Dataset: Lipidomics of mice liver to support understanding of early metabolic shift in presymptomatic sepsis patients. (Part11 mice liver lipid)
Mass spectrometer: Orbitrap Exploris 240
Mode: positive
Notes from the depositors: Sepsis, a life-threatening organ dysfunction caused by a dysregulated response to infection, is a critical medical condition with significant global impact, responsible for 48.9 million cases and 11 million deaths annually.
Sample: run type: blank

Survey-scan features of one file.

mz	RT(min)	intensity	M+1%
711.566	8.80	1.5e5	-
745.548	8.88	5.4e4	-
766.562	9.11	5.0e4	-
698.264	9.13	4.7e4	-
744.260	9.14	9.7e4	-
789.577	9.17	4.8e4	-
532.473	9.20	1.6e5	38
511.355	9.21	7.1e4	26
718.533	9.24	5.7e4	-
834.218	9.37	6.5e4	-
836.218	9.37	5.6e4	-
835.221	9.40	5.9e4	-
777.576	9.42	4.8e4	-
776.571	9.43	5.5e4	-
379.014	9.46	1.0e5	-
818.279	9.51	1.2e5	70
690.264	9.52	1.6e5	32
779.242	9.54	6.1e4	-
674.290	9.54	5.4e4	-
788.232	9.57	1.1e5	79
791.587	9.57	5.8e4	-
922.686	9.72	5.1e4	-
778.581	9.81	5.2e4	-
753.564	10.00	5.1e4	-
772.566	10.01	5.4e4	-
836.218	10.02	9.4e4	53
718.531	10.02	4.7e4	-
682.180	10.05	5.9e4	-
778.579	10.05	5.2e4	-
609.881	10.06	5.0e4	-
937.197	10.07	5.3e4	-
778.915	10.08	5.2e4	-
757.555	10.09	4.6e4	-
772.566	10.13	4.7e4	-
294.878	10.15	7.5e4	-
818.594	10.15	4.8e4	-
636.479	10.17	4.9e4	-
733.546	10.19	6.5e4	-
834.219	10.22	1.5e5	80
687.507	10.22	5.6e4	-
743.547	10.24	4.8e4	-
898.167	10.25	4.7e4	-
745.548	10.28	7.3e4	-
856.304	10.28	4.9e4	-
607.458	10.28	4.6e4	-
840.124	10.29	6.5e4	-
739.887	10.29	5.3e4	-
951.959	10.34	5.3e4	-
241.204	10.35	5.1e4	-
549.416	10.39	5.9e4	-
778.231	10.39	4.8e4	-
731.535	10.40	6.0e4	-
898.167	10.40	4.7e4	-
776.575	10.41	7.1e4	60
818.597	10.41	4.9e4	-
668.619	10.45	7.3e4	-
707.496	10.47	5.5e4	-
691.507	10.48	5.8e4	-
856.636	10.48	4.9e4	-
1003.287	10.52	9.2e4	29
1026.319	10.52	6.5e4	90
759.900	10.53	4.7e4	-
734.527	10.53	4.7e4	-
701.408	10.54	1.8e5	53
750.558	10.54	1.3e5	-
706.495	10.54	1.0e5	-
739.552	10.54	9.1e4	-
760.224	10.54	6.1e4	-
865.529	10.54	4.8e4	-
716.520	10.56	5.3e4	-
818.592	10.56	5.3e4	-
764.574	10.57	1.3e5	58
604.456	10.57	5.5e4	-
847.618	10.57	4.7e4	-
751.559	10.58	7.9e4	-
687.506	10.59	5.5e4	-
695.021	10.59	5.4e4	-
477.302	10.61	4.7e4	-
537.535	10.62	7.6e4	-
721.507	10.64	5.3e4	-
610.625	10.65	5.2e4	-
966.219	10.70	6.6e4	-
573.860	10.70	4.8e4	-
759.567	10.71	7.1e4	-
672.490	10.72	5.1e4	-
730.534	10.73	5.5e4	-
789.577	10.74	6.9e4	-
774.564	10.75	6.1e4	64
762.561	10.78	5.7e4	-
701.192	10.78	5.3e4	-
707.496	10.78	4.8e4	-
661.494	10.80	4.9e4	-
760.550	10.81	4.8e4	-
549.416	10.89	5.0e4	-
731.536	10.89	4.7e4	-
778.581	10.92	4.7e4	-
402.902	10.93	4.9e4	-
716.520	10.94	5.4e4	-
753.561	10.94	4.8e4	-
681.845	10.95	5.0e4	-
782.576	11.03	5.9e4	-
682.180	11.03	5.3e4	-
733.547	11.03	5.0e4	-
980.725	11.03	4.8e4	-
856.304	11.03	4.8e4	-
803.588	11.09	5.0e4	-
731.535	11.10	5.7e4	-
601.374	11.12	5.4e4	-
662.832	11.13	5.5e4	-
735.536	11.14	4.8e4	-
760.551	11.16	5.1e4	-
740.553	11.17	6.1e4	-
745.548	11.19	5.5e4	-
803.589	11.19	4.9e4	-
836.957	11.21	5.8e4	-
818.595	11.57	4.9e4	-
681.845	11.68	4.8e4	-
301.142	11.72	4.7e4	-
716.519	11.74	4.8e4	-
1009.749	11.80	5.8e4	-
784.575	11.80	4.8e4	-
817.943	11.94	4.7e4	-
687.506	12.01	4.9e4	-
535.837	12.04	4.6e4	-
779.245	12.12	5.0e4	-
791.591	12.21	5.2e4	-
662.498	12.22	6.1e4	-
687.204	12.28	7.8e4	43
653.408	12.38	4.9e4	-
926.686	12.44	5.3e4	-
892.298	12.54	6.7e4	83
499.816	12.54	4.9e4	-
346.009	12.55	4.6e4	-
295.957	12.58	5.1e4	-
741.544	12.58	5.0e4	-
274.975	12.60	4.9e4	-
862.251	12.69	5.0e4	-
643.151	12.77	4.9e4	-
718.295	12.78	1.8e5	-
702.320	12.78	5.1e4	-
719.297	12.81	5.6e4	-
760.552	12.93	6.6e4	-
272.876	12.96	8.3e4	-
601.374	12.98	4.8e4	-
301.142	12.99	5.3e4	-
717.441	13.05	5.7e4	-
876.532	13.05	5.5e4	-
734.527	13.05	4.8e4	-
818.275	13.06	6.4e4	-
356.909	13.06	5.6e4	-
408.851	13.07	7.2e4	-
615.488	13.07	4.8e4	-
477.300	13.08	8.5e4	-
491.309	13.08	7.2e4	-
595.372	13.08	6.8e4	-
551.345	13.08	6.4e4	-
513.322	13.08	5.8e4	-
749.051	13.09	9.2e4	-
673.494	13.09	8.5e4	-
573.360	13.09	7.5e4	-
510.400	13.09	7.4e4	-
820.499	13.09	6.7e4	-
817.942	13.09	6.6e4	-
607.458	13.09	6.4e4	-
835.026	13.09	6.3e4	-
654.332	13.10	1.2e5	-
587.367	13.10	9.9e4	-
521.327	13.10	9.5e4	-
527.435	13.10	8.4e4	-
628.385	13.10	8.2e4	-
952.578	13.10	8.1e4	-
837.616	13.10	7.8e4	-
848.516	13.11	1.6e5	-
672.411	13.11	1.2e5	-
774.442	13.11	1.2e5	-
936.568	13.11	1.1e5	-
888.648	13.11	1.1e5	-
792.086	13.11	9.5e4	-
332.331	13.11	8.5e4	-
380.337	13.11	8.1e4	-
535.335	13.11	7.9e4	-
793.581	13.12	1.6e5	-
846.232	13.13	1.4e5	-
797.928	13.13	1.4e5	-
750.926	13.13	1.3e5	-
697.512	13.15	2.0e5	-
776.193	13.15	1.9e5	-
426.343	13.15	1.7e5	-
726.962	13.15	1.0e5	-
707.021	13.16	2.0e5	-
440.358	13.16	2.0e5	-
735.874	13.16	1.9e5	-
964.706	13.16	1.6e5	-
738.209	13.16	1.2e5	-
1053.530	13.17	1.9e5	-
774.900	13.17	1.8e5	-
743.212	13.17	1.8e5	-
702.015	13.17	1.7e5	-
779.904	13.17	1.7e5	-
694.521	13.17	1.5e5	-
644.495	13.17	1.5e5	-
751.052	13.18	2.1e5	-
767.727	13.18	2.0e5	-
572.437	13.18	2.0e5	-
658.512	13.18	1.8e5	-
732.969	13.18	1.7e5	-
922.679	13.18	1.7e5	-
784.737	13.18	1.5e5	-
643.151	13.19	2.1e5	94
660.489	13.19	2.1e5	-
734.545	13.19	2.0e5	-
757.889	13.19	2.0e5	-
863.633	13.19	1.9e5	-
822.608	13.19	1.9e5	-
528.411	13.19	1.9e5	-
786.909	13.19	1.9e5	-
394.353	13.19	1.7e5	-
733.109	13.20	2.1e5	-
701.859	13.20	2.0e5	-
851.623	13.20	1.9e5	-
1082.802	13.20	1.8e5	-
749.692	13.20	1.8e5	-
1014.250	13.20	1.8e5	-
770.941	13.21	2.1e5	-
787.455	13.21	2.0e5	-
773.068	13.21	1.8e5	-
739.257	13.23	1.9e5	-
610.625	13.38	2.0e5	-
1241.665	13.38	2.0e5	-
803.036	13.39	2.1e5	-
824.052	13.39	1.8e5	-
773.572	13.39	1.8e5	-
733.545	13.40	1.9e5	71
587.549	13.40	1.7e5	-
993.740	13.40	1.5e5	-
725.540	13.41	1.8e5	-
424.363	13.41	1.7e5	-
740.554	13.42	1.8e5	-
1009.351	13.42	1.6e5	-
537.536	13.42	1.6e5	-
1054.982	13.43	2.1e5	-
1043.375	13.43	1.9e5	-
873.151	13.43	1.9e5	-
964.710	13.43	1.5e5	-
1286.201	13.43	1.3e5	-
1328.729	13.43	1.3e5	135
882.325	13.44	2.1e5	-
1314.722	13.44	2.1e5	-
1020.959	13.44	2.0e5	-
767.004	13.44	1.9e5	-
767.431	13.44	1.8e5	-
750.849	13.44	1.8e5	-
1067.391	13.44	1.7e5	-
1169.868	13.44	1.3e5	-
1270.685	13.44	1.3e5	-
413.266	13.44	1.1e5	-
1314.469	13.45	2.1e5	-
807.597	13.45	2.1e5	-
775.724	13.45	2.1e5	-
1078.199	13.45	2.0e5	-
1055.583	13.45	2.0e5	-
1079.000	13.45	1.8e5	-
801.262	13.45	1.6e5	-
1314.970	13.45	1.6e5	-
742.127	13.45	1.4e5	-
1328.981	13.45	1.4e5	137
1066.591	13.46	2.0e5	-
1343.491	13.46	1.9e5	-
1090.610	13.46	1.7e5	-
891.657	13.46	1.6e5	142
1358.253	13.46	1.5e5	-
758.854	13.46	1.4e5	-
1343.744	13.46	1.4e5	-
1315.222	13.46	1.3e5	-
775.868	13.46	1.1e5	-
690.501	13.46	8.3e4	-
767.289	13.47	2.1e5	-
1102.219	13.47	2.1e5	-
775.437	13.47	2.0e5	-
784.160	13.47	1.5e5	-
1343.993	13.47	1.5e5	-
1090.811	13.47	1.4e5	-
1372.764	13.47	1.4e5	89
792.449	13.47	1.3e5	-
911.177	13.47	1.2e5	178
587.366	13.47	1.0e5	-
571.433	13.47	8.7e4	-
1358.757	13.47	8.4e4	-
520.436	13.47	8.0e4	-
911.344	13.48	2.1e5	90
1124.831	13.48	1.9e5	-
1102.017	13.48	1.9e5	-
1113.624	13.48	1.9e5	-
800.598	13.48	1.9e5	-
1358.002	13.48	1.7e5	95
931.027	13.48	1.6e5	-
817.040	13.48	1.6e5	-
553.408	13.48	1.6e5	-
1387.020	13.48	1.3e5	-
702.533	13.48	1.3e5	-
920.852	13.48	1.2e5	149
775.294	13.48	1.2e5	-
419.316	13.48	1.1e5	-
930.691	13.49	2.0e5	-
1113.225	13.49	2.0e5	-
800.456	13.49	1.9e5	-
930.860	13.49	1.8e5	-
783.730	13.49	1.8e5	-
1113.825	13.49	1.6e5	-
950.208	13.49	1.6e5	-
800.313	13.49	1.6e5	-
1387.274	13.49	1.5e5	-
1372.512	13.49	1.4e5	-
1124.632	13.49	1.3e5	105
1137.045	13.49	1.2e5	-
789.580	13.49	1.2e5	-
1136.843	13.51	2.1e5	-
1136.641	13.51	2.0e5	-
808.889	13.51	2.0e5	-
1125.235	13.51	1.9e5	-
817.184	13.51	1.7e5	-
577.538	13.51	1.7e5	-
940.365	13.51	1.6e5	-
1125.435	13.51	1.6e5	-
1147.849	13.51	1.4e5	-
940.699	13.51	1.3e5	-
203.081	13.51	1.2e5	-
996.604	13.51	7.0e4	-
587.868	13.51	6.5e4	-
959.880	13.52	2.0e5	87
1171.266	13.52	1.9e5	-
969.386	13.52	1.8e5	130
959.714	13.52	1.7e5	161
1148.249	13.52	1.6e5	-
825.330	13.52	1.4e5	-
553.459	13.52	1.2e5	-
950.040	13.52	1.2e5	188
978.893	13.52	1.1e5	185
745.547	13.52	1.1e5	-
609.381	13.52	1.0e5	-
1445.316	13.52	1.0e5	-
1034.823	13.52	1.0e5	-
1416.295	13.52	9.2e4	-
924.270	13.52	6.9e4	-
672.491	13.52	6.8e4	-
988.902	13.53	2.1e5	-
1148.652	13.53	2.0e5	-
998.576	13.53	1.8e5	99
841.914	13.53	1.7e5	-
1159.858	13.53	1.5e5	-
731.542	13.53	1.4e5	-
1148.049	13.53	1.2e5	-
1171.866	13.53	1.2e5	-
825.045	13.53	1.2e5	-
714.587	13.53	1.0e5	-
850.350	13.53	9.9e4	-
1160.259	13.53	9.4e4	-
591.554	13.53	9.3e4	-
731.674	13.53	8.3e4	-
969.219	13.53	7.8e4	208
1416.043	13.53	7.1e4	-
372.244	13.53	7.1e4	-
1183.275	13.54	1.9e5	-
989.069	13.54	1.8e5	-
1171.668	13.54	1.5e5	-
984.724	13.54	1.5e5	-
1194.685	13.54	1.4e5	-
1182.873	13.54	1.3e5	-
808.750	13.54	1.3e5	-
774.564	13.54	1.2e5	-
979.764	13.54	1.2e5	-
1183.075	13.54	1.1e5	-
1195.084	13.54	1.0e5	-
858.640	13.54	9.4e4	-
778.582	13.54	9.0e4	-
1171.466	13.55	1.7e5	-
760.820	13.55	1.6e5	-
1194.482	13.55	1.4e5	-
447.346	13.55	1.4e5	-
1206.293	13.55	1.4e5	-
768.074	13.55	1.4e5	-
753.565	13.55	1.4e5	-
1194.887	13.55	1.3e5	-
998.743	13.55	1.3e5	-
979.227	13.55	1.2e5	110
665.498	13.55	1.2e5	-
1205.891	13.55	9.6e4	-
350.254	13.55	9.4e4	-
950.728	13.55	7.6e4	-
531.477	13.55	7.5e4	-
926.687	13.55	7.4e4	-
993.743	13.55	6.8e4	-
998.408	13.56	1.5e5	117
1218.101	13.56	1.5e5	-
706.495	13.56	1.4e5	-
1206.492	13.56	1.3e5	-
746.057	13.56	1.2e5	-
789.971	13.56	9.2e4	-
866.932	13.56	8.0e4	-
1075.306	13.56	7.7e4	-
